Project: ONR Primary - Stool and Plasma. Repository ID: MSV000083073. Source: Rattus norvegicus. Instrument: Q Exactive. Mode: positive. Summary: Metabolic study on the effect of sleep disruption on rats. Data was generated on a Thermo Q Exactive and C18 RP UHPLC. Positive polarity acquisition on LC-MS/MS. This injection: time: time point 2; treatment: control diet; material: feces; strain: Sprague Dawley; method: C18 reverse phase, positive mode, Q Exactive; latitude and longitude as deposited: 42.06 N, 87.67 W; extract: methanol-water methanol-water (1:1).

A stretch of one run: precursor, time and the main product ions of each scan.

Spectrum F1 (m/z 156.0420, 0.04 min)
156.0420	100
132.9760	4
131.9743	34
130.0629	11
115.9642	4
114.9649	3
113.9639	62
108.9584	5
90.9482	18
74.9383	2
74.0970	15
73.9381	4
72.9378	41
53.9399	2

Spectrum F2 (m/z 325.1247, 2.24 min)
325.1251	100
307.1113	4
281.1348	2
276.0201	2
268.0076	2
211.1055	6
127.0489	2
123.0914	3
101.0595	3
84.0812	3
72.0813	2

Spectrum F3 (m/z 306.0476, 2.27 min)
306.0472	100
291.0234	13
287.0882	6
258.0447	17
246.1681	4
228.1604	6
210.1498	6
118.0501	11
110.8955	5
72.0814	7

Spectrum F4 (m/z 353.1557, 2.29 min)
353.1566	100
335.1463	5
293.1490	9
206.0838	11
130.0863	12
129.1020	8
86.0971	8
84.0814	17
72.0814	18
70.0658	6

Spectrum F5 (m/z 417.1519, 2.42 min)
417.1519	100
285.1465	5
221.2435	5
191.1819	5
143.1183	6
132.1018	5
129.1022	5
86.0968	15
84.0811	5
72.0814	12
70.0658	11
56.9472	4

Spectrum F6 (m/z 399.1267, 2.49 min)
399.1249	100
325.0666	7
279.0857	8
238.0689	7
195.1073	8
166.0862	12
148.0755	14
91.0448	6
86.0967	13
84.0813	15
72.0814	9
70.0658	16
56.0257	5

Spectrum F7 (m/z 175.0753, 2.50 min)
175.0752	100
147.0798	10
147.0436	7
133.1016	9
129.0697	20
119.0858	11
112.9054	6
105.0703	11
91.0551	7
70.0657	18
60.0562	9
56.9654	6
56.0811	5

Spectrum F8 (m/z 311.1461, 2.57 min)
311.1452	100
293.1355	6
272.8468	3
268.1461	4
251.1790	4
159.1180	4
145.1034	3
134.0964	7
130.0865	3
109.0294	3
107.0856	7
86.0968	4
84.0814	4
70.0658	4

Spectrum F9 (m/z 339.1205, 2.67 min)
339.1198	100
330.7027	4
287.1819	3
241.9072	4
129.1021	3
120.0809	4
99.8575	3
93.8584	3
86.0968	6
84.0812	6
70.0657	8

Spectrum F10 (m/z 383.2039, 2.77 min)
383.2079	100
365.1697	19
347.1587	10
320.2338	6
139.0500	16
121.0401	7
86.0965	11
84.0812	8
72.0814	6

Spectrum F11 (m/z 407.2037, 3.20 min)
407.2044	100
389.1947	13
325.1507	6
235.2453	5
210.8819	4
202.0839	16
189.9563	5
120.9487	5
105.0709	4
86.0968	7
84.0810	5
78.9833	5
67.0345	4

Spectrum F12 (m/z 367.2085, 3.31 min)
367.2088	100
349.2020	8
331.1922	6
321.2101	4
303.1951	4
267.1724	4
201.0527	4
157.0999	4
105.0700	5
95.0859	8
86.0967	8
84.9841	4
84.0813	4
81.0702	5

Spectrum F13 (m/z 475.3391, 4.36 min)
475.3410	100
457.3304	5
257.1050	5
249.0746	9
159.1169	6
145.1011	6
135.1166	6
121.1011	7
121.0646	5
119.0860	6
109.1017	8
107.0858	8
95.0857	6
81.0702	5

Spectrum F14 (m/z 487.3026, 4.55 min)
487.2995	100
470.2992	7
469.2926	13
355.1860	12
173.1313	9
159.1169	9
149.0956	6
135.1172	7
121.1013	7
109.1016	10
107.0856	12
95.0860	11
93.0704	8
81.0706	10

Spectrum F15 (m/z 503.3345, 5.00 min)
503.3371	100
427.4390	7
255.0976	7
175.1483	7
159.1170	8
135.1166	10
128.8524	7
121.1007	7
110.0596	9
109.1015	9
107.0857	7
105.0700	9
95.0863	7
81.0705	7

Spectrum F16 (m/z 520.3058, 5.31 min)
520.3057	100
501.3597	5
296.1641	4
217.9110	3
189.9682	3
170.8534	3
121.1019	3
109.1015	4
95.0861	5
81.0704	3

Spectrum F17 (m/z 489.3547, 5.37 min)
489.3599	100
292.1745	5
238.8695	4
187.1472	4
161.1326	6
133.1017	5
121.1008	7
119.0858	4
109.1014	9
107.0856	5
95.0857	10
93.0704	6
81.0705	6

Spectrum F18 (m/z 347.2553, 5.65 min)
347.2551	100
329.1744	8
314.3533	7
145.1005	6
119.0858	8
92.9753	7
69.0703	6

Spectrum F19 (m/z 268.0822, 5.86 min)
268.0818	100
259.2398	6
241.9221	6
235.1033	9
221.0877	11
207.1207	6
200.0205	11
95.0859	7
81.0703	7
75.0267	5
69.0704	10
67.0553	5
60.9938	5
52.9130	5

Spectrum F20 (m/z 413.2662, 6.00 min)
413.2637	100
395.3379	4
395.2911	6
175.1476	4
163.1483	5
161.1322	6
159.1166	5
148.0601	4
135.1165	6
119.0859	5
109.1014	6
107.0859	6
95.0859	11
81.0706	5

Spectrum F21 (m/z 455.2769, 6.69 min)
451.2737	81
433.2616	100
415.2500	55
185.1323	55
121.1018	48
119.0855	55
109.1017	55
107.0858	91
95.0860	83
81.0702	52

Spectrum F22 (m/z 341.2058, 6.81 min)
341.2061	100
323.2727	16
227.9255	5
217.1208	6
196.8916	5
191.1067	14
175.1110	6
161.1325	6
151.0756	9
135.1180	5
109.1014	8
95.0858	10
93.0701	5
81.0703	16

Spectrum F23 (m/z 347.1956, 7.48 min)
347.1958	100
307.2237	12
301.3355	6
56.0469	5

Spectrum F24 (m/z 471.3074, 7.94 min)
471.3078	100
296.3122	5
291.9681	4
80.9485	20

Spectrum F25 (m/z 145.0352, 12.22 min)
145.0352	5
140.0293	1
123.0233	1
122.0194	100
121.9663	12
120.9811	2
104.0089	2
103.9559	1
102.9706	3
97.0080	8
84.9602	14
78.9975	1
62.9298	2
56.9655	1

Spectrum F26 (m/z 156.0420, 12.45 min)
156.0421	69
149.9837	3
132.9764	4
132.9589	2
131.9743	62
130.0629	9
115.9642	5
114.9666	7
113.9639	100
108.9585	6
90.9482	26
74.0970	11
73.9382	4
72.9378	70
